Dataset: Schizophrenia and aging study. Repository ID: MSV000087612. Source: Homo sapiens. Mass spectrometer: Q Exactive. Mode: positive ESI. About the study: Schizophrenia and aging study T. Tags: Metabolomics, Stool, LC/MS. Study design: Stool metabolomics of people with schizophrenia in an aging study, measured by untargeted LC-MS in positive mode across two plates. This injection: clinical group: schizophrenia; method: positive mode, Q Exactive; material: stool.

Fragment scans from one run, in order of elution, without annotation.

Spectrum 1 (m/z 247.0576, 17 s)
mz,intensity
70.0653,30
81.0336,22
83.0491,27
84.0444,18
84.0808,45
86.0600,21
87.0441,26
97.0284,20
98.9841,28
111.0441,28
115.0502,22
118.0863,20
124.0871,42
127.0391,16
130.0863,34
132.0769,21
140.0707,19
186.0876,25
211.0602,17
230.1022,44
230.1385,44
247.0578,100

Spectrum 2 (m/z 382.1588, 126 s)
mz,intensity
62.8929,2
70.0653,3
87.0025,2
114.0914,51
115.0947,4
124.0754,3
185.0290,3
192.0420,10
208.1885,3
264.0627,11
295.0898,100
296.0930,19
297.0861,3
297.1056,14
341.0926,11
382.1594,15

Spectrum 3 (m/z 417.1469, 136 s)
mz,intensity
70.0654,2
103.0389,3
146.0813,2
172.0968,15
173.0999,5
208.0997,3
228.0273,7
229.0311,2
236.0944,8
237.1022,8
238.1054,4
239.1096,2
269.0741,21
270.0776,29
271.0694,100
271.0804,17
272.0729,36
273.0775,3
296.0924,3
297.0838,12
298.0884,6
417.1469,24

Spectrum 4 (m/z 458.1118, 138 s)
mz,intensity
61.0567,4
77.9018,6
90.8947,5
91.8872,6
91.8897,11
98.0044,5
103.9845,10
118.9718,9
120.9875,5
149.0287,5
163.8164,6
204.0367,6
217.7878,6
269.0738,29
298.1939,5
314.0364,5
347.1858,6
439.8021,5
458.1122,100

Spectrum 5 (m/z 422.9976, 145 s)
mz,intensity
81.9487,3
214.1076,6
215.0813,6
221.0185,34
223.0158,47
233.2633,4
240.9814,55
241.9854,5
242.9785,25
257.1283,4
277.2798,4
301.1774,4
336.3649,5
337.8049,3
410.7723,5
422.9977,100

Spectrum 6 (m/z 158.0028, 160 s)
mz,intensity
55.9348,34
70.9581,4
72.0810,5
72.9373,11
78.9971,18
83.0855,4
88.9683,9
90.9476,10
90.9766,6
97.0076,41
98.0963,6
106.9919,88
107.9504,10
113.9637,47
125.0026,100
125.9611,7
128.9508,48
131.9744,16
135.9456,23
146.9615,14
153.9559,6
158.0028,4

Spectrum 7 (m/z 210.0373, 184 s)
mz,intensity
69.0700,6
83.0491,5
91.8891,7
98.9841,12
107.0856,8
109.0649,6
111.0439,7
123.0806,9
135.0805,7
135.1171,7
146.0300,14
147.1170,9
149.0597,13
149.0962,5
151.0392,6
151.1119,11
153.0910,10
157.1013,6
164.1070,11
192.1021,13
193.1226,8
210.0372,100

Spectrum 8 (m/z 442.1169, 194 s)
mz,intensity
53.9357,6
70.0653,10
72.0809,8
79.0539,7
91.8889,8
106.8801,6
116.0707,7
136.9743,8
137.0603,10
151.0751,8
253.0777,8
325.2586,8
376.0403,7
406.4492,8
410.1464,12
426.2366,7
442.1164,100

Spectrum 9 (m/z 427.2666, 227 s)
mz,intensity
75.9738,3
86.0965,5
89.0597,5
136.0783,3
138.1154,5
224.1280,12
251.1792,6
306.3345,4
341.0332,4
386.2977,4
427.2664,100

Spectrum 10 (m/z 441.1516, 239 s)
mz,intensity
81.0700,5
83.0217,4
86.0963,5
87.0931,4
89.0599,6
90.9766,15
142.9384,6
189.8036,4
213.8830,5
305.0987,6
349.9530,6
435.1363,5
441.1517,100

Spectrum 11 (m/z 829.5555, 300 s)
mz,intensity
56.9422,6
91.8887,14
97.9368,6
193.0639,7
286.1828,8
328.8471,7
333.0005,8
372.0795,8
383.9995,9
437.2636,100
438.2666,22
503.1243,8
503.4463,9
609.6625,9

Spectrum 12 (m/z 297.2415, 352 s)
mz,intensity
57.0704,13
67.0545,26
69.0701,37
71.0859,11
81.0700,46
83.0856,20
93.0698,20
95.0854,55
97.1011,20
107.0857,15
109.1013,30
121.1011,25
123.1171,15
135.1167,16
139.1122,15
149.1328,11
183.1385,14
184.8895,11
243.2111,12
261.2218,14
279.2315,32
297.2398,100

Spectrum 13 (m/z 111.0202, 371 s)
mz,intensity
68.0498,2
69.0450,3
69.0702,3
70.0655,4
72.9374,2
77.9988,9
87.0040,62
88.0042,100
89.0019,47
90.9477,2
96.0092,6
97.0095,42
98.0072,20
98.9614,2

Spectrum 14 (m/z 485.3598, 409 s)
mz,intensity
86.0964,8
91.8886,15
98.0427,8
112.0916,8
127.8611,7
135.1006,7
144.8902,7
155.9151,8
199.0808,8
202.8999,9
259.0861,9
264.1855,9
279.1403,8
307.1034,8
343.1780,8
346.9000,8
474.6716,9
485.3593,100

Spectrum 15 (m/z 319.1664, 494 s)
mz,intensity
62.9821,2
73.0570,2
90.9766,2
97.0647,2
137.0217,2
182.8946,4
184.8891,63
213.1135,2
235.2078,2
243.7296,2
252.8767,9
283.1790,2
297.7829,2
319.1663,100

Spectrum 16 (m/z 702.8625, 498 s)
mz,intensity
77.9797,7
82.0699,7
86.0963,6
90.9766,51
91.8873,12
91.8902,16
122.9348,6
158.9643,49
184.0734,25
226.9515,100
250.7651,8
265.2715,14
326.9265,7
362.9264,10
450.4554,8

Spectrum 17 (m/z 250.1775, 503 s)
mz,intensity
59.0496,5
64.0162,8
80.9480,12
83.1082,6
84.9769,6
90.9768,27
124.1567,6
163.0733,8
165.9288,6
167.9788,6
173.1589,6
204.9289,32
221.9211,7
222.7694,7
226.9232,9
227.9444,32
250.1776,100

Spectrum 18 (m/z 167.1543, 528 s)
mz,intensity
84.9598,100
102.9703,15
120.9810,4
125.9864,4
128.0193,3
143.9971,5
146.0300,4
167.1544,14

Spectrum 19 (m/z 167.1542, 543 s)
mz,intensity
84.9597,100
102.9703,16
120.9808,6
125.9865,3
128.0195,4
143.9969,4
146.0300,3
167.1543,23
